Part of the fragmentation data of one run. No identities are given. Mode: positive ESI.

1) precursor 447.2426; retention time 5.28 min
209.1265;0.22 237.1136;0.94 238.1517;0.16 265.1647;0.22
400.3112;0.14 410.1501;0.11 412.0840;0.13 416.1645;0.10
427.1862;0.13 427.4351;0.10 428.2150;0.93 429.1206;0.70
430.1663;1.00 431.1122;0.13

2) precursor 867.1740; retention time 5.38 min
380.3185;0.05 394.2564;0.04 396.2953;0.03 412.3116;0.29
413.2695;0.07 414.2499;0.05 574.3535;0.03 575.2806;0.03
576.2533;0.04 720.4014;1.00 721.3978;0.37 722.3607;0.35
723.3815;0.10 850.4317;0.04

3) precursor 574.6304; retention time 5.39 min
380.3395;0.08 394.2800;0.09 396.3597;0.10 412.3098;0.24
414.3261;1.00 415.3674;0.20 453.1805;0.12 514.1099;0.07
529.2119;0.07 544.0680;0.10 555.1299;0.15 556.1820;0.16
557.1304;0.34 558.1558;0.18

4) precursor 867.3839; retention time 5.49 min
378.2967;0.09 396.3614;0.04 412.3288;0.03 413.2552;0.02
414.3196;0.21 415.3268;0.05 576.3422;0.05 577.3770;0.02
720.4932;0.06 721.4935;0.03 722.3921;1.00 723.3641;0.40
847.3514;0.01 850.4698;0.13

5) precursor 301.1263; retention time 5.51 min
137.0730;0.09 163.0685;0.17 165.0593;0.24 177.0109;0.14
191.0527;0.29 201.0135;0.09 221.0105;0.10 227.0995;0.12
255.0897;0.18 259.0902;0.10 273.1069;0.38 281.0935;0.19
282.0541;0.13 283.0858;1.00

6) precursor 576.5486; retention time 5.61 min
378.3020;0.03 379.2568;0.01 396.2700;0.02 398.2946;0.02
399.2942;0.01 414.3415;0.04 487.1490;0.02 488.1295;0.01
557.1709;0.02 558.3315;1.00 559.2894;0.35 560.3179;0.11

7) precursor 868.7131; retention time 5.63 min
378.2333;0.09 396.2729;0.06 414.3079;0.25 415.2822;0.06
416.3756;0.09 704.4047;0.06 706.3559;0.06 722.4153;1.00
723.4113;0.41 724.4072;0.53 850.4435;0.47 851.4553;0.23
852.3605;0.06 866.4694;0.27

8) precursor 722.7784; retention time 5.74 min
366.3389;0.03 367.3419;0.02 380.3488;0.09 381.3753;0.01
398.3476;0.49 399.3503;0.13 400.3596;0.02 560.3747;1.00
561.3077;0.36 562.2973;0.06

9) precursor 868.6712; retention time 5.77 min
380.3780;0.06 398.3397;0.63 399.3663;0.13 400.2805;0.02
560.4175;0.09 561.3643;0.03 706.4618;1.00 707.4208;0.35
708.3593;0.07 722.4082;0.90 723.3629;0.39 724.3582;0.09
866.4419;0.05 868.6682;0.02

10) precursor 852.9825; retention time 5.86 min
366.2654;0.02 380.3118;0.02 398.2894;0.16 399.3583;0.05
426.3014;0.01 560.2910;0.03 561.3628;0.01 706.4013;1.00
707.3960;0.50 708.3755;0.10 708.8628;0.01 709.3318;0.01

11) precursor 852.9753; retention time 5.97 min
380.3474;0.02 381.3817;0.02 398.3360;0.22 399.3431;0.06
560.3275;0.03 561.2896;0.01 706.4482;1.00 707.3889;0.46
708.4001;0.09

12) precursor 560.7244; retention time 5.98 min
253.1801;0.02 366.1725;0.02 366.3893;0.02 367.2588;0.03
380.2834;0.11 381.2419;0.03 398.3262;1.00 399.2883;0.26
400.3183;0.03 542.3016;0.04 543.2513;0.02 544.3156;0.02
558.3392;0.01

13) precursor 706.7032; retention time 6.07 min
380.2983;0.08 381.3448;0.04 384.3415;0.02 398.3217;0.37
399.3211;0.11 400.3355;0.01 558.3616;0.02 560.3506;1.00
561.3384;0.35 562.3912;0.05 674.3499;0.02 675.2637;0.02
688.3533;0.10 689.3962;0.04

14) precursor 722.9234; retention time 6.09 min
253.0969;0.02 380.3047;0.11 381.2906;0.03 394.0532;0.02
398.3205;0.55 399.2987;0.13 400.3225;0.02 516.2123;0.02
560.3258;1.00 561.3425;0.39 562.3329;0.07 703.2923;0.02
704.3788;0.16 705.3633;0.10

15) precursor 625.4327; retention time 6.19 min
322.9807;0.02 364.0873;0.07 365.1190;0.02 460.1531;0.08
461.1602;0.05 462.1670;0.12 463.1902;0.06 488.1165;1.00
489.1099;0.36 490.1053;0.05 600.9594;0.02 606.2887;0.02
608.1858;0.02 609.0972;0.02

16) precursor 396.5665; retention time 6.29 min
142.0663;0.13 157.0425;0.40 159.0939;0.15 162.1315;0.39
163.1920;0.15 197.1212;0.19 325.2299;1.00 326.2036;0.18
354.1857;0.18 366.2366;0.18 378.2684;0.40 379.2769;0.13
380.2661;0.82 381.2057;0.48

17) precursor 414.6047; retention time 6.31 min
253.1729;0.13 297.1299;0.05 345.2354;0.06 368.9898;0.05
370.0562;0.05 372.1320;0.04 380.9303;0.09 382.2485;0.04
395.1637;0.12 396.3020;1.00 397.0074;0.21 397.3030;0.28
398.2067;0.13 398.4336;0.04

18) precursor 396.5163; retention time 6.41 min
157.1348;0.48 197.1044;0.26 253.1055;0.45 283.1331;0.45
294.2106;0.33 325.2303;0.99 326.2537;0.35 351.0895;0.35
354.2346;0.28 359.1551;0.25 377.1755;1.00 378.1684;0.96
379.0885;0.28 380.2290;0.39

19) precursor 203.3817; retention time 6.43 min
105.1117;0.27 107.1046;0.54 110.1355;0.03 119.0930;0.22
121.1223;0.22 125.0218;0.03 133.1388;0.46 141.8692;0.03
147.1134;1.00 152.1787;0.02 159.1112;0.05 161.0730;0.54
173.0530;0.02 175.1300;0.68

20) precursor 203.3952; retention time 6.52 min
104.9941;0.18 107.1111;0.41 111.0279;0.03 119.1026;0.38
121.0956;0.19 122.0925;0.07 131.1554;0.03 133.1487;0.28
145.0040;0.04 147.1195;1.00 159.1111;0.06 161.0952;0.49
173.9438;0.05 175.1430;0.46

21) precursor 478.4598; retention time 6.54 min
378.2511;0.01 380.3004;1.00 381.3243;0.35 382.2682;0.03
398.3111;0.57 399.3073;0.17 400.3139;0.03 443.2080;0.01
450.2184;0.02 459.1843;0.02 462.0492;0.04

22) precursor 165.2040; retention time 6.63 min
135.1736;0.03 136.0453;1.00 145.1468;0.53

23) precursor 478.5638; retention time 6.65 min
165.1006;0.05 166.0440;0.04 312.8971;0.04 379.2882;0.07
380.3363;1.00 381.3299;0.22 398.2765;0.45 399.3221;0.13
400.2812;0.04 441.2858;0.05 459.1615;0.17 460.1720;0.12
461.1904;0.18 462.1293;0.12

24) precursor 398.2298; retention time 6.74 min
126.1110;0.10 142.0849;0.16 145.0726;0.15 157.1090;0.26
159.1206;0.10 171.1370;0.14 211.1674;0.13 253.1536;0.16
327.2648;0.53 328.3223;0.11 380.2254;0.11 382.2599;0.15
383.2448;0.29 396.2894;1.00

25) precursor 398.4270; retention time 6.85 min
129.1367;0.26 142.1427;0.42 147.0917;0.57 157.1529;0.35
171.1741;0.32 183.0256;0.31 211.1468;0.26 225.1028;0.30
253.1124;0.80 327.2144;0.67 381.3517;0.29 382.2067;0.72
383.2459;1.00 396.2544;0.41

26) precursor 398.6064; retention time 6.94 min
126.1092;0.33 143.0568;0.31 145.1202;0.21 147.1119;0.25
157.1356;0.60 159.1300;0.31 211.0764;0.40 253.1588;0.49
327.2595;1.00 328.2861;0.30 353.0346;0.17 382.2837;0.53
383.3483;0.48 396.3468;0.99

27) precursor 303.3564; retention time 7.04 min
121.1318;0.04 137.1093;0.12 165.0568;0.87 166.0612;0.06
177.0256;0.06 191.0161;0.06 241.0795;0.06 255.1301;0.05
259.1065;0.78 260.1180;0.09 267.1396;0.03 283.1353;0.09
285.1093;1.00 286.1321;0.13

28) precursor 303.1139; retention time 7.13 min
121.1220;0.05 137.0750;0.08 165.0390;0.88 177.0385;0.13
191.0695;0.12 241.1136;0.04 255.1637;0.05 257.1405;0.07
259.0933;0.78 260.1566;0.05 283.1653;0.10 284.1625;0.05
285.1347;1.00 286.1552;0.06

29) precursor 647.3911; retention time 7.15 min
421.1811;0.19 557.2957;0.28 575.2629;0.16 593.1577;0.16
601.1733;0.17 603.2941;0.71 604.2213;0.32 605.1086;0.14
611.1987;0.39 619.2910;0.17 628.2117;0.46 629.2676;1.00
630.2630;0.44 631.2028;0.16

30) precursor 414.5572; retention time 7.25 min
142.0454;0.05 150.1344;1.00 151.1218;0.08 176.1358;0.06
178.0642;0.07 204.1831;0.64 205.1507;0.07 253.1783;0.07
382.2968;0.58 383.2780;0.15 384.2679;0.05 395.1546;0.08
396.2850;0.78 397.3044;0.20

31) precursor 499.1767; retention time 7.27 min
285.1166;0.29 286.0629;0.08 411.1552;0.13 419.1722;0.09
437.1918;1.00 438.1667;0.36 455.1458;0.33 456.0913;0.07
463.0863;0.08 479.2753;0.08 480.0803;0.07 481.1203;0.58
482.0844;0.15 483.2075;0.06

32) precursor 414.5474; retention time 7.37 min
150.1252;0.50 151.0949;0.08 176.0408;0.08 204.1780;0.48
205.2302;0.11 253.1983;0.10 293.0233;0.13 371.1141;0.09
382.2907;0.61 383.2822;0.23 395.1797;0.94 396.2491;1.00
397.1259;0.23 397.3177;0.15

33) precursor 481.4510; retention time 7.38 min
165.0639;0.22 283.1061;0.14 285.1530;0.12 325.1057;0.51
395.1490;0.38 419.1790;0.26 421.1525;0.44 422.1461;0.15
435.1443;0.20 437.1837;0.24 445.1551;0.14 463.1379;1.00
464.1181;0.18 465.1243;0.16

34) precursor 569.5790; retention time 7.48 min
353.1663;0.19 354.1553;0.03 355.1605;0.01 509.2910;1.00
510.2656;0.29 511.2879;0.05

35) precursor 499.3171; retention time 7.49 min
165.0535;0.02 179.0219;0.03 285.1266;1.00 286.1461;0.19
287.1039;0.03 419.1007;0.04 437.1393;0.46 438.1562;0.12
439.1107;0.03 455.1122;0.03 463.1714;0.04 481.1484;0.12
482.0964;0.05 483.0710;0.03

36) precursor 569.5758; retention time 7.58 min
353.1779;0.13 354.2018;0.04 509.2784;1.00 510.2415;0.28
511.2863;0.06 524.1530;0.05 525.1700;0.01 550.1949;0.01
551.2872;0.02 552.0293;0.01 553.1389;0.01

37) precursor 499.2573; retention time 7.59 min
285.1052;1.00 286.1502;0.16 391.1276;0.04 419.1956;0.05
427.2201;0.07 437.1494;0.66 438.1563;0.10 453.1497;0.12
454.1780;0.09 455.1290;0.06 463.1465;0.07 479.2227;0.06
481.1085;0.21 482.1141;0.08

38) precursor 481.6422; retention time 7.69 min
165.0624;0.08 191.0532;0.17 285.0912;0.12 325.1378;0.26
377.2269;0.08 395.1627;0.42 419.1941;0.18 421.1419;0.47
433.1390;0.09 437.1722;0.27 445.2160;0.15 463.1325;1.00
464.1371;0.26 465.1704;0.35

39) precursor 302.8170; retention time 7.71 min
121.1616;0.16 135.1579;0.18 137.0759;0.21 165.0765;0.98
177.0302;0.28 187.1053;0.15 207.0356;0.52 255.1202;0.22
259.1300;0.56 267.1237;0.16 273.2321;0.13 283.1391;0.75
284.1636;0.14 285.1225;1.00

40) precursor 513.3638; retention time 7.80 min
191.1019;0.05 285.1587;0.16 297.1740;0.04 437.1421;0.20
438.2135;0.05 463.1563;0.85 464.1270;0.25 465.1212;0.08
481.1394;0.66 482.1528;0.16 494.2850;0.04 495.1276;1.00
496.1604;0.21 497.1590;0.07

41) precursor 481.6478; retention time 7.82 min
191.0630;0.24 325.1080;0.27 395.2570;0.50 419.1755;0.26
421.1773;0.93 422.1192;0.15 435.1613;0.16 437.1437;0.59
438.2030;0.23 439.1521;0.62 445.1570;0.16 463.1176;1.00
464.1231;0.27 465.1612;0.43

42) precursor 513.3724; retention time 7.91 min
285.1415;0.28 286.1239;0.09 437.1445;0.17 438.1472;0.06
453.1628;0.06 463.1505;0.53 464.1180;0.14 465.1812;0.07
481.1422;0.52 482.1291;0.16 483.1641;0.05 495.1289;1.00
496.1090;0.27 497.1439;0.13

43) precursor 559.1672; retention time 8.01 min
288.0462;0.05 290.1032;0.04 305.0891;0.06 306.1151;0.30
307.0861;0.88 308.0807;0.58 309.0838;0.28 470.1629;0.17
488.1560;1.00 489.1555;0.28 499.1375;0.08 515.1230;0.14
516.1228;0.05 540.1504;0.11

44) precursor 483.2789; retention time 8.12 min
191.0272;0.04 285.1432;0.27 286.1697;0.12 353.2214;0.14
354.1331;0.04 377.2038;0.08 395.2212;1.00 396.1974;0.27
421.1681;0.92 422.1904;0.35 439.1760;0.18 440.1401;0.05
465.1153;0.85 466.1409;0.22

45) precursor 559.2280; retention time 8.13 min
281.1261;1.00 306.0391;0.28 307.1077;0.88 308.0477;0.63
308.9858;0.23 398.2277;0.63 470.4176;0.20 488.0879;0.69
489.1044;0.29 515.1722;0.27 540.1575;0.27 541.1585;0.52
542.0779;0.26 543.1364;0.31

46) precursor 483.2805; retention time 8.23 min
285.1267;0.24 353.1966;0.10 377.2230;0.10 395.1910;1.00
396.2245;0.23 421.1665;0.68 422.1912;0.25 437.1279;0.12
438.1562;0.08 439.1442;0.16 463.2231;0.10 464.1927;0.08
465.1029;0.79 466.0991;0.18

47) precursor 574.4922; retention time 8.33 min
191.0853;0.04 285.1409;0.52 286.1226;0.12 287.1462;0.02
297.0939;0.02 421.1873;1.00 422.1353;0.23 423.1727;0.05
447.1407;0.09 448.1603;0.04 465.1338;0.26 466.1177;0.04
530.1810;0.05 555.0309;0.03

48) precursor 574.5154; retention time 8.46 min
285.1493;0.53 286.1328;0.17 297.1161;0.06 421.1579;1.00
422.1756;0.29 447.1222;0.16 448.1234;0.06 465.1340;0.33
465.9898;0.05 469.2581;0.12 530.1472;0.06 555.2577;0.11
556.2123;0.09 557.2211;0.13

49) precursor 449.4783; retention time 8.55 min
163.1113;0.04 191.0048;0.10 213.1040;0.03 245.1176;0.03
283.0579;0.03 285.0853;0.20 403.1430;0.05 413.1628;0.03
421.1706;0.04 422.1824;0.03 430.2136;0.02 431.1488;1.00
432.1363;0.26 433.0963;0.04

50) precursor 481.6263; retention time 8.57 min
191.0945;0.04 285.1250;0.04 377.2025;0.03 395.1457;0.09
419.1947;0.04 421.1579;0.23 422.1331;0.03 437.1454;0.06
438.1435;0.03 449.2357;0.04 462.2455;0.03 463.1481;1.00
464.1280;0.29 465.1577;0.20

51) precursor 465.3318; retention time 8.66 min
165.1074;0.06 177.0637;0.06 191.0483;0.29 283.1312;0.07
285.0869;0.12 391.2202;0.07 419.1620;0.13 420.1684;0.09
421.1060;0.11 429.1687;0.12 437.1742;0.19 447.1392;1.00
448.1205;0.23 449.1555;0.18

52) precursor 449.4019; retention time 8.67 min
177.1034;0.05 191.0474;0.14 203.0286;0.04 229.0959;0.04
245.1027;0.05 269.1208;0.04 285.1120;0.27 297.1328;0.05
413.2415;0.05 421.1625;0.09 430.2156;0.10 431.1314;1.00
432.1509;0.24 433.1961;0.06

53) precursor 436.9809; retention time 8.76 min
153.0383;0.04 163.0696;0.08 165.0286;0.05 177.0402;0.03
191.0563;0.40 192.0353;0.04 257.0905;0.04 283.1042;0.04
285.1356;1.00 286.1377;0.19 297.1188;0.05 417.1859;0.04
419.1240;0.25 420.1063;0.04

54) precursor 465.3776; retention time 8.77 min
191.0704;0.22 283.1339;0.07 285.1458;0.24 419.1275;0.14
421.1304;0.16 422.2180;0.07 428.2385;0.10 429.1746;0.09
437.1465;0.16 445.3138;0.33 446.2426;0.43 447.1552;1.00
448.1240;0.26 449.1405;0.41

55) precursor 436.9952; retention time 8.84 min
153.0775;0.04 163.0330;0.05 177.0347;0.04 191.0496;0.34
192.0973;0.03 257.0941;0.04 269.1505;0.05 271.1282;0.04
283.1092;0.08 285.1129;1.00 286.1005;0.18 297.1154;0.08
417.0504;0.05 419.1545;0.22

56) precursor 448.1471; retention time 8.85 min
165.0147;0.07 177.0383;0.06 191.0741;0.26 216.0396;0.06
247.1616;0.11 283.0785;0.08 284.1376;0.10 285.1309;0.55
297.1357;0.12 421.1288;0.12 429.2838;1.00 430.3143;0.30
431.1281;0.47 432.1096;0.07

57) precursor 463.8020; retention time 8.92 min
191.0301;0.14 285.1588;0.13 361.2642;0.26 403.2407;0.23
419.1637;0.13 421.3238;0.59 422.3047;0.14 423.2918;0.08
427.3024;0.11 429.1993;0.12 444.3056;0.23 445.2796;1.00
446.3097;0.27 447.1644;0.58

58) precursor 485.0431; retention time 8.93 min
395.2128;0.59 396.1808;0.18 421.1485;0.29 422.1572;0.13
423.2411;0.55 424.3537;0.17 425.2569;0.14 439.1530;0.10
443.2756;0.22 451.1268;0.15 465.1538;1.00 466.1546;0.24
467.2194;0.46 468.2036;0.13

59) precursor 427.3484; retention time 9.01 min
159.1318;0.01 173.1050;0.06 174.1063;0.13 175.0292;0.01
244.1730;0.02 245.1706;1.00 246.1821;0.17 269.2007;0.01
353.1509;0.01 357.2335;0.01

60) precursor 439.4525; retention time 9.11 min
161.1028;1.00 162.0759;0.11 181.0781;0.01 187.1388;0.02
195.0257;0.01 243.1619;0.03 261.0614;0.02 279.2374;0.13
280.2738;0.04 286.1458;0.01 420.2574;0.01

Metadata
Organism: Fungi
Instrument: amaZon X
Preparation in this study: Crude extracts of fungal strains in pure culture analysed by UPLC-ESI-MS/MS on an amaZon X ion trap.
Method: UPLC-ESI-MS/MS, amaZon X
Material: crude extract of pure fungal culture
Setting: root endosphere isolate
Project: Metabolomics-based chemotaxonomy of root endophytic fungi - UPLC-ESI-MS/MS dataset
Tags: Endophytes, Fungi
MassIVE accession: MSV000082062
